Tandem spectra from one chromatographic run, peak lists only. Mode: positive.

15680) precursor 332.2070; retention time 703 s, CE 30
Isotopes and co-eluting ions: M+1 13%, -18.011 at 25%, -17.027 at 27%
88.1115 (100), 142.9120 (51), 170.0950 (47), 275.9306 (47)

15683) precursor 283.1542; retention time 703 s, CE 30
283.1505 (100), 102.6460 (96), 102.1968 (95), 54.6800 (93), 61.9728 (93), 60.3357 (88)

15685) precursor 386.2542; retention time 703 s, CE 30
88.1121 (100), 97.0650 (40), 256.1563 (37), 311.0169 (34), 320.3683 (33), 315.8397 (31)

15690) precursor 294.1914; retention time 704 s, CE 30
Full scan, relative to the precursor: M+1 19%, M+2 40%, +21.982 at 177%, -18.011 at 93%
55.3326 (100), 195.0692 (93), 79.9145 (86), 104.1457 (81)

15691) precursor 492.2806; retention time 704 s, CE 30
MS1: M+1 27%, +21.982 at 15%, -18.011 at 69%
102.1279 (100), 120.0163 (82), 60.6081 (78), 186.4365 (71)

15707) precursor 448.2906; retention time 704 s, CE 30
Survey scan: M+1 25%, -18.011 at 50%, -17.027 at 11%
88.1118 (100), 189.3533 (60), 202.3686 (54), 66.3558 (53), 208.0498 (51), 113.0591 (46)

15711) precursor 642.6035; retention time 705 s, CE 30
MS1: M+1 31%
580.6417 (100), 198.8039 (97), 512.8695 (95), 195.0705 (87), 131.9691 (85), 155.0420 (80)

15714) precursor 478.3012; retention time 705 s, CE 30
88.1120 (100), 71.2070 (30), 93.8263 (30), 131.3637 (29), 60.1504 (28), 51.1586 (28), 242.5426 (27)

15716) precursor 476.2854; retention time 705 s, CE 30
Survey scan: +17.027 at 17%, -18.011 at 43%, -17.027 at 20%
122.4309 (100), 61.0301 (97), 108.1867 (92), 296.8015 (84), 69.3034 (83), 92.9054 (82)

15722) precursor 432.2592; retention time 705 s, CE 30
88.1122 (100), 53.1559 (60), 355.0750 (57)

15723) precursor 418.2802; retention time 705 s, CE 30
138.5012 (100), 55.4458 (99), 255.4357 (90)

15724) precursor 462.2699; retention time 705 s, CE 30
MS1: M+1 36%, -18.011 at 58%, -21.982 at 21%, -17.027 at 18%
445.8757 (100), 261.9682 (93), 79.4591 (84)

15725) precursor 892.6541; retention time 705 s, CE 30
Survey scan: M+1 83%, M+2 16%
184.0731 (100), 718.1518 (6), 343.8535 (5), 834.5786 (5)

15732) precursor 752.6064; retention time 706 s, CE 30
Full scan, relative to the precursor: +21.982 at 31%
184.0733 (100), 86.0962 (3), 124.9996 (1)

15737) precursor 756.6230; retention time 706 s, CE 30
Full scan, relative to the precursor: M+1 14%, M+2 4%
184.0731 (100), 185.0765 (32), 186.0777 (23), 86.0963 (4), 187.0802 (3), 756.6207 (3), 124.9996 (2), 615.5279 (1)

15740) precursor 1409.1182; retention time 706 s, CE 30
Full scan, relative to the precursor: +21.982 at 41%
184.0735 (100), 182.8874 (26), 1257.5352 (24), 506.2147 (24), 893.7586 (22)

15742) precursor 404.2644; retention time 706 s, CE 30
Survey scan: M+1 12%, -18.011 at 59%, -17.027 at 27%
105.9950 (100), 288.6778 (98), 63.3535 (94), 243.5737 (91), 179.7613 (88), 143.4483 (87), 210.6651 (83)

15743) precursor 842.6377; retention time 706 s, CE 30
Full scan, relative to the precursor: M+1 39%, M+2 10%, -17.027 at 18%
184.0732 (100), 784.5703 (8), 138.0688 (7), 224.8669 (6)

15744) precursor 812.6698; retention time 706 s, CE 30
184.0731 (100), 185.0765 (22), 186.0776 (9), 86.0964 (3), 125.0001 (2), 754.6143 (2)

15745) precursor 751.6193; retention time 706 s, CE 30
184.0732 (100), 86.0963 (3), 751.6166 (1), 124.9990 (1), 368.3561 (1)

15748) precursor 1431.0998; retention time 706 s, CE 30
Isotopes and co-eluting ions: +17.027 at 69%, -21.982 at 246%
818.5786 (100), 635.5049 (93), 1059.9360 (56), 218.0734 (55), 455.5082 (54), 599.5057 (49)

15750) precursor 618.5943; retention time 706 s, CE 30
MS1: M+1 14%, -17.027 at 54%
345.3720 (100), 607.0750 (96), 150.8405 (92), 73.9443 (92), 603.1580 (89), 368.7957 (89), 233.9837 (88), 186.0133 (88), 118.8761 (87), 204.1634 (87), 176.9894 (85), 192.1405 (84), 73.0302 (82), 216.2355 (82), 116.0953 (81), 92.9164 (81), 117.0166 (81), 173.1309 (80), 111.1029 (79), 167.8545 (79), 520.2106 (79), 584.4784 (78)

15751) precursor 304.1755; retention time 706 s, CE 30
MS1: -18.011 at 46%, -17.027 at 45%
70.7984 (100), 108.6816 (95), 220.4822 (88), 71.0697 (86), 291.8191 (83), 140.4453 (82), 207.8132 (76), 97.4631 (72)

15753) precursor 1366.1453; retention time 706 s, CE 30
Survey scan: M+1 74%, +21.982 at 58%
184.0729 (100), 376.0648 (11), 290.7331 (11), 243.8204 (10)

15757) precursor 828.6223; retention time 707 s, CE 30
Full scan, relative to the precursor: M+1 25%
601.5198 (100), 184.0737 (45), 170.0577 (27), 103.0620 (15), 236.0377 (15)

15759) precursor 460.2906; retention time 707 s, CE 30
159.0655 (100), 114.7895 (69), 50.7743 (66), 111.7887 (62)

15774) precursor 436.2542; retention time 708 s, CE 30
149.0231 (100), 241.0711 (78), 84.9329 (69), 231.1305 (67), 150.0205 (64), 313.0211 (64)

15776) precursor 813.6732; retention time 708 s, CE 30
184.0732 (100), 185.0764 (27), 186.0781 (15), 86.0962 (5), 184.0524 (5), 125.0005 (2), 187.0831 (2), 353.1058 (2), 327.2148 (2), 129.9719 (2)

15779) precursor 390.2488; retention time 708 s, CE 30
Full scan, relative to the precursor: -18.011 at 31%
149.0232 (100), 167.0355 (16), 95.8966 (14), 64.0499 (14)

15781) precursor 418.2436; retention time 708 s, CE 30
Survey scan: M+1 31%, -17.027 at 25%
75.5906 (100), 133.5654 (100), 76.3800 (98), 79.4837 (85), 169.8405 (78)

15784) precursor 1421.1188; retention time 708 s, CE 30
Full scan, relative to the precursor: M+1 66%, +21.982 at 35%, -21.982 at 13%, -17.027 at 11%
184.0739 (100), 806.9062 (44), 187.3377 (43)

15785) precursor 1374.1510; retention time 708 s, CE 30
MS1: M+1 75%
383.7686 (100), 220.7157 (92)

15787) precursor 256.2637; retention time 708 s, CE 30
256.2634 (100), 142.5937 (27), 129.8552 (23), 236.3945 (22), 202.8885 (21), 111.4022 (20)

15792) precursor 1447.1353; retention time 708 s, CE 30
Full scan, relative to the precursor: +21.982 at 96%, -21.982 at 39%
184.0727 (100), 399.6903 (40)

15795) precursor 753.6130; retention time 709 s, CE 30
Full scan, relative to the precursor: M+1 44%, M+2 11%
184.0733 (100), 86.0962 (2), 753.6110 (2), 185.0765 (1)

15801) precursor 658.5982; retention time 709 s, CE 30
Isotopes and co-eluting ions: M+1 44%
113.0596 (100), 89.0596 (88), 173.0811 (65), 133.0860 (63), 241.9785 (39), 391.1302 (34), 370.6930 (34)

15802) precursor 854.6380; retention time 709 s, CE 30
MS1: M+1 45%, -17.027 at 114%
184.0731 (100), 100.0735 (9), 464.2498 (9), 105.9116 (9), 329.7360 (8), 578.5233 (8)

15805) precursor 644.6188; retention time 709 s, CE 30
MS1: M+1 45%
133.0858 (100), 89.0593 (61), 291.8804 (56), 115.7310 (52), 78.3243 (49), 85.1937 (44), 264.6093 (43), 162.4513 (40)

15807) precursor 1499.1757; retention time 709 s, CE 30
184.0731 (100), 753.6115 (7), 746.5673 (5), 198.0887 (2), 185.0754 (2)

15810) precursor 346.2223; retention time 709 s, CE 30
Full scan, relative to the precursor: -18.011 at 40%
262.4788 (100), 127.1219 (91), 242.2740 (78), 83.4429 (77), 52.3348 (74), 90.1117 (74), 59.4684 (64)

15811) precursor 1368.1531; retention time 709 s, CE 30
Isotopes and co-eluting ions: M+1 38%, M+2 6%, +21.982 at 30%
184.0725 (100), 1113.0525 (73), 213.2098 (71), 190.0911 (70), 433.2765 (64), 446.3607 (58)

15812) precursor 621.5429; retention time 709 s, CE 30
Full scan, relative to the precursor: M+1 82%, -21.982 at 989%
621.5471 (100), 283.7122 (92), 172.2164 (82), 135.0849 (81), 76.0722 (79), 354.0411 (73), 333.2230 (73)

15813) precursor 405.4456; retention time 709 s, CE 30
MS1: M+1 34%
97.9310 (100), 57.0699 (97), 264.7589 (76), 188.0699 (73)

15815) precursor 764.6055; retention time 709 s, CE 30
184.0731 (100), 146.9815 (26), 716.5214 (14), 86.0965 (12), 592.5304 (10), 570.5441 (7), 511.3894 (6), 464.3153 (6), 185.0781 (5), 319.7080 (5), 96.9423 (4), 298.3095 (4), 611.1088 (3), 101.8730 (3)

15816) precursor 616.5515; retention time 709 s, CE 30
113.0597 (100), 97.1012 (50), 85.1005 (47), 111.1167 (44), 587.2578 (42), 411.1931 (42), 333.8004 (41)

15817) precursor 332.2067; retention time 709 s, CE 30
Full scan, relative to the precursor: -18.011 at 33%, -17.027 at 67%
124.4133 (100), 91.2876 (100)

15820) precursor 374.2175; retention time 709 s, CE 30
53.0796 (100), 58.7181 (99), 82.3073 (99), 67.6257 (85), 50.8224 (85), 143.3001 (82), 99.1974 (81), 228.4672 (80), 106.0884 (80)

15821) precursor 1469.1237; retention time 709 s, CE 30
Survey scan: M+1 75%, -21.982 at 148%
184.0731 (100), 753.6130 (10), 673.5131 (9), 264.0538 (8), 480.2340 (7), 193.0556 (7)

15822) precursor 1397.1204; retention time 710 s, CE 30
630.4348 (100), 172.7497 (100), 184.0732 (94), 378.0675 (87)

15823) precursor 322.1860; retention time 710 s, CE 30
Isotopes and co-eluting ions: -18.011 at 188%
62.6356 (100), 80.1695 (95), 121.2496 (90), 57.8621 (88), 203.3763 (88), 97.2836 (84), 121.7858 (79), 269.2575 (76)

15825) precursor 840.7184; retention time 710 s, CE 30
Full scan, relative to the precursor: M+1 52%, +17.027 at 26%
184.0726 (100), 145.1991 (22), 444.0045 (19)

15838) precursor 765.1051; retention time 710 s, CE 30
184.0732 (100), 146.9814 (29), 86.0964 (13), 592.5312 (12), 511.3889 (11), 716.5228 (8), 570.5463 (7), 753.6164 (5), 231.2061 (5), 185.0766 (5), 470.6628 (4), 116.0362 (4), 183.8509 (4), 140.8248 (3)

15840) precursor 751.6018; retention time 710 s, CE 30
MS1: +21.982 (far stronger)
184.0732 (100), 86.0961 (3), 124.9995 (1)

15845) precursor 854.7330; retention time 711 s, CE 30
184.0732 (100), 350.1475 (12), 92.4865 (10)

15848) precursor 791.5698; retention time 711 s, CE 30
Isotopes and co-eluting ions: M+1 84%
184.0736 (100), 162.9562 (44), 732.4926 (31), 86.0965 (29), 146.9818 (21), 570.5499 (18), 592.5298 (17), 763.2104 (15)

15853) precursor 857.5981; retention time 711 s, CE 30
146.9821 (100), 674.5154 (97), 775.5988 (67), 592.5282 (44), 673.5167 (28), 184.0737 (24), 798.5244 (23), 208.7621 (21), 202.1063 (21), 359.6891 (18), 427.0965 (16)

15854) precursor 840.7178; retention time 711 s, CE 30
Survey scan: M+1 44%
184.0736 (100), 336.9472 (24), 167.0272 (22)

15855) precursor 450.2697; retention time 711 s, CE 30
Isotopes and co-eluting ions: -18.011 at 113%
314.9280 (100), 114.0796 (87), 291.9955 (86), 266.8152 (84), 104.0396 (84), 388.2045 (84), 112.9882 (79), 267.9066 (79), 283.0872 (77), 425.1987 (76), 207.0304 (73), 185.8272 (73), 234.9962 (73), 57.0145 (73), 131.0201 (72), 369.8223 (71), 137.9252 (71), 212.2553 (70), 432.4003 (69), 424.9537 (69), 313.3596 (69), 358.6756 (69)

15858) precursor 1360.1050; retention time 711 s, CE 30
184.0724 (100), 377.5269 (96), 620.1639 (91)

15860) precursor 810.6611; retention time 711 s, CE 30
184.0734 (100), 185.0765 (7), 86.0963 (3), 186.0776 (2), 124.9996 (2)

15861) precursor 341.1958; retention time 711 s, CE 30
53.5072 (100), 210.4215 (95), 112.0542 (93), 144.3318 (91), 69.5526 (84)

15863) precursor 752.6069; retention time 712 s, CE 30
184.0734 (100), 86.0963 (3), 124.9996 (1)

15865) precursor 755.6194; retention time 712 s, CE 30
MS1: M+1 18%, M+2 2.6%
184.0732 (100), 185.0766 (34), 186.0775 (24), 615.5260 (4), 86.0964 (3), 187.0812 (2), 124.9993 (2)

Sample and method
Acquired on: Thermo Orbitrap ID-X Tribrid
Run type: pooled QC
Method: positive mode lipidomics, C18
Sample: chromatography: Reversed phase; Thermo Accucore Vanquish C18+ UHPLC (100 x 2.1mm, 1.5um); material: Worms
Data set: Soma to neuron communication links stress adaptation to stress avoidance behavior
